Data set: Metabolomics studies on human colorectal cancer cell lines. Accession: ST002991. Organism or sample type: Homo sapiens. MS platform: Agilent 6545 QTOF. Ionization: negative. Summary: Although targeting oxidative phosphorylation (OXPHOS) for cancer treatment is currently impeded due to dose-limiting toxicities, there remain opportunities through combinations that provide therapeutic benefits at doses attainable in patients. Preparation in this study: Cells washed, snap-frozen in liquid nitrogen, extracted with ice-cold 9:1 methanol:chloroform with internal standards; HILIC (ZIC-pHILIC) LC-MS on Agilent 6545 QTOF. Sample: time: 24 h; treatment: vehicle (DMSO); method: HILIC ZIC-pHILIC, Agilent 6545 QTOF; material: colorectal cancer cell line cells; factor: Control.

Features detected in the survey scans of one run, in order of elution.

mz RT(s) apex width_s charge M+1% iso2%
112.015 466 7.4e3 53 - - -
112.028 466 3.2e3 67 - - -
344.062 467 2.2e3 24 - - -
177.023 467 6.3e3 21 - - -
189.033 469 2.9e3 33 - - -
342.046 469 2.3e3 37 - - -
799.135 470 2.1e3 246 - - -
416.111 471 4.3e3 14 - - -
168.082 472 5.5e3 20 - - -
436.110 472 2.9e3 7 - - -
594.989 472 2.3e3 8 - - -
331.001 472 2.3e3 20 - - -
150.056 473 3.0e3 24 - - -
325.205 474 4.6e3 26 - - -
471.966 474 2.8e3 38 - - -
172.974 474 2.3e3 12 - - -
434.122 474 2.3e3 6 - - -
96.978 474 2.1e3 9 - - -
352.098 475 6.1e3 16 - - -
430.974 475 2.4e3 22 - - -
444.996 479 4.1e3 6 - - -
302.927 479 2.2e3 78 - - -
560.900 480 8.1e3 40 - - -
250.980 480 2.7e3 9 - - -
326.031 484 3.6e3 97 - - -
293.196 484 2.5e3 28 - - -
342.026 485 4.4e3 213 - - -
603.987 485 2.9e3 6 - - -
297.172 486 2.2e3 27 - - -
247.454 487 3.5e3 5 - - -
257.924 489 2.2e3 9 - - -
339.221 490 2.5e3 28 - - -
320.895 490 2.3e3 109 - - -
295.003 490 2.4e3 37 - - -
120.053 492 5.7e3 10 - - -
418.098 492 4.9e3 7 - - -
162.023 492 2.3e3 15 - - -
255.252 493 2.4e3 32 - - -
342.047 493 2.4e3 19 - - -
250.979 493 2.4e3 21 - - -
394.997 494 4.1e3 24 - - -
283.283 496 2.7e3 51 - - -
326.051 496 2.1e3 15 - - -
430.973 497 2.7e3 12 - - -
344.041 498 4.0e3 80 - - -
211.097 498 2.2e3 34 - - -
251.031 498 2.2e3 20 - - -
247.451 500 3.8e3 7 - - -
257.925 502 2.1e3 5 - - -
471.966 503 3.4e3 37 - - -
98.956 503 2.2e3 130 - - -
120.053 503 5.7e3 7 - - -
938.004 503 3.3e3 1507 - - -
434.123 503 2.9e3 6 - - -
391.093 503 2.8e3 211 - - -
494.993 504 3.4e3 5 - - -
189.033 504 2.7e3 24 - - -
344.062 505 2.5e3 20 - - -
498.978 505 2.1e3 16 - - -
380.904 507 2.3e3 112 - - -
594.990 507 2.1e3 8 - - -
544.991 507 2.9e3 14 - - -
188.939 507 2.2e3 93 - - -
250.979 507 2.1e3 11 - - -
339.221 508 2.4e3 14 - - -
434.123 509 2.5e3 5 - - -
419.079 509 2.4e3 155 - - -
242.963 509 2.3e3 11 - - -
326.187 509 2.8e3 112 - - -
242.961 513 2.1e3 46 - - -
189.033 514 3.3e3 33 - - -
120.053 515 5.4e3 8 - - -
325.205 515 4.8e3 159 - - -
544.991 515 3.0e3 6 - - -
373.104 515 2.7e3 35 - - -
344.059 517 2.6e3 11 - - -
311.188 517 5.3e3 210 - - -
323.080 519 3.7e3 13 - - -
255.252 519 2.5e3 128 - - -
138.019 519 2.5e3 58 - - -
418.099 519 5.0e3 14 - - -
444.997 519 3.6e3 11 - - -
445.224 519 2.4e3 7 - - -
252.034 520 8.1e3 208 - - -
438.241 520 2.4e3 9 - - -
297.172 520 2.1e3 30 - - -
111.016 520 2.1e3 19 - - -
436.109 521 3.9e3 12 - - -
430.973 521 3.0e3 284 - - -
245.918 521 2.5e3 309 - - -
416.111 522 5.9e3 78 - - -
437.237 523 8.8e3 28 - - -
322.098 524 1.0e4 14 - - -
293.197 524 2.5e3 16 - - -
253.017 525 3.1e3 82 - - -
256.060 525 2.1e3 18 - - -
295.002 526 2.9e3 55 - - -
331.001 526 2.9e3 20 - - -
471.966 526 2.6e3 6 - - -
297.153 526 4.3e3 197 - - -
